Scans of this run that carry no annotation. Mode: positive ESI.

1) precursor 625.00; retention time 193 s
84.9603 18 | 91.0542 16 | 112.1124 26 | 114.0916 19 | 141.0667 19 | 167.0617 18 | 201.0473 14 | 275.1456 16 | 279.0946 18 | 308.1950 10 | 363.1630 17 | 380.2162 100 | 381.2198 18 | 389.1774 55 | 390.1832 10 | 392.2162 41 | 393.2460 52 | 394.2497 10 | 410.2264 13 | 522.3247 13 | 540.2438 11 | 558.2538 11.

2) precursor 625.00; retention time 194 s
84.9601 15 | 91.0549 16 | 112.1123 19 | 114.0917 19 | 141.0663 18 | 167.0614 22 | 201.0477 15 | 266.1833 10 | 275.1471 19 | 279.0941 16 | 353.1699 12 | 363.1626 17 | 380.2158 100 | 381.2178 19 | 389.1777 51 | 392.2159 47 | 393.2446 53 | 394.2489 10 | 410.2255 12 | 522.3269 13 | 540.2455 12 | 558.2565 11.

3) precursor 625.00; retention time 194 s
84.9599 17 | 91.0545 18 | 112.1125 22 | 114.0918 24 | 141.0658 24 | 167.0614 32 | 201.0473 18 | 266.1841 12 | 275.1478 22 | 279.0957 21 | 353.1685 16 | 363.1636 22 | 380.2159 100 | 381.2199 18 | 389.1791 58 | 392.2157 73 | 393.2445 66 | 394.2500 11 | 410.2261 16 | 495.2453 12 | 522.3275 14 | 540.2443 13.

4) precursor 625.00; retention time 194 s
84.9600 22 | 91.0542 19 | 112.1122 22 | 114.0916 24 | 141.0664 23 | 167.0623 38 | 201.0472 19 | 266.1840 19 | 275.1465 27 | 279.0943 22 | 353.1696 18 | 363.1641 27 | 380.2158 93 | 381.2187 15 | 389.1785 66 | 390.1846 13 | 392.2156 100 | 393.2445 80 | 394.2483 13 | 410.2270 22 | 522.3274 13 | 540.2459 15.

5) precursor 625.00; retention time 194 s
84.9603 24 | 91.0549 21 | 112.1126 27 | 114.0919 29 | 141.0661 26 | 167.0615 40 | 201.0470 21 | 266.1844 25 | 275.1465 30 | 279.0948 26 | 348.1675 15 | 353.1688 15 | 363.1646 31 | 380.2160 83 | 381.2185 16 | 389.1780 79 | 390.1801 15 | 392.2155 100 | 393.2444 96 | 394.2471 19 | 410.2258 25 | 540.2462 15.

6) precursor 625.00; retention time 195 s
84.9602 24 | 91.0548 16 | 112.0406 14 | 112.1126 26 | 114.0917 27 | 141.0664 24 | 149.0237 17 | 167.0613 28 | 190.1230 15 | 201.0466 23 | 266.1852 27 | 275.1465 24 | 279.0937 23 | 363.1631 33 | 380.2157 84 | 389.1788 93 | 390.1820 17 | 392.2152 90 | 393.2451 100 | 394.2479 21 | 410.2271 24 | 540.2477 14.

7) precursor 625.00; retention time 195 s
84.9601 20 | 91.0546 15 | 112.1128 24 | 114.0923 22 | 141.0667 23 | 167.0608 16 | 190.1241 14 | 201.0479 19 | 204.9814 17 | 266.1852 25 | 275.1468 20 | 279.0941 22 | 357.0200 15 | 363.1638 30 | 380.2159 96 | 381.2206 18 | 389.1786 100 | 390.1820 17 | 392.2161 80 | 393.2455 100 | 394.2456 21 | 410.2263 23.

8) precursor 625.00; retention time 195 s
84.9605 16 | 112.1128 22 | 114.0924 19 | 141.0661 21 | 149.0236 15 | 201.0473 15 | 204.9816 20 | 266.1843 22 | 275.1471 19 | 279.0937 20 | 357.0203 19 | 363.1638 30 | 367.1867 13 | 380.2164 97 | 381.2195 17 | 385.9729 16 | 389.1792 94 | 390.1826 18 | 392.2165 75 | 393.2458 100 | 394.2480 22 | 410.2261 20.

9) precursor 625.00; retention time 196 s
112.1128 19 | 114.0918 17 | 141.0666 22 | 149.0239 16 | 201.0474 14 | 204.9813 22 | 266.1838 19 | 275.1475 20 | 279.0937 20 | 357.0198 20 | 363.1629 31 | 367.1848 13 | 377.1435 12 | 380.2158 84 | 381.2190 13 | 385.9730 19 | 389.1785 77 | 390.1810 15 | 392.2158 68 | 393.2459 100 | 394.2469 20 | 410.2265 13.

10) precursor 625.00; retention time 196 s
84.9600 13 | 112.1121 19 | 114.0915 19 | 141.0664 29 | 149.0234 19 | 201.0474 15 | 204.9818 27 | 266.1841 26 | 275.1467 20 | 279.0933 20 | 357.0195 22 | 363.1621 33 | 367.1856 15 | 380.2157 77 | 385.9722 24 | 389.1783 76 | 390.1825 14 | 392.2158 62 | 393.2454 100 | 394.2479 21 | 410.2270 15 | 437.2379 14.

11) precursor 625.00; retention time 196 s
84.9599 14 | 112.1124 18 | 114.0915 18 | 141.0661 34 | 149.0237 18 | 204.9813 25 | 266.1841 35 | 275.1463 15 | 278.0866 14 | 279.0937 18 | 357.0191 25 | 363.1631 35 | 366.2345 14 | 367.1849 16 | 380.2156 60 | 385.9725 24 | 389.1782 73 | 390.1814 13 | 392.2159 47 | 393.2461 100 | 394.2467 24 | 437.2361 14.

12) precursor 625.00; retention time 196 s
84.9602 11 | 112.1124 15 | 114.0916 14 | 141.0661 31 | 149.0238 15 | 201.0480 12 | 204.9812 22 | 266.1841 27 | 278.0857 12 | 279.0935 14 | 357.0188 20 | 363.1628 32 | 366.2368 15 | 367.1854 12 | 380.2154 40 | 385.9729 21 | 389.1780 62 | 390.1802 12 | 392.2154 25 | 393.2464 100 | 394.2477 22 | 437.2365 11.

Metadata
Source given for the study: cover crops
Study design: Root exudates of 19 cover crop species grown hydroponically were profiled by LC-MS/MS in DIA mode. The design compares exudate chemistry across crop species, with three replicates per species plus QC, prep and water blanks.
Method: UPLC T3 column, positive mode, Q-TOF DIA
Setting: hydroponic
Material: root exudate
Dataset: CoverCrop RootExudates LCMS/MS DIA
Keywords: cover crops, root exudates
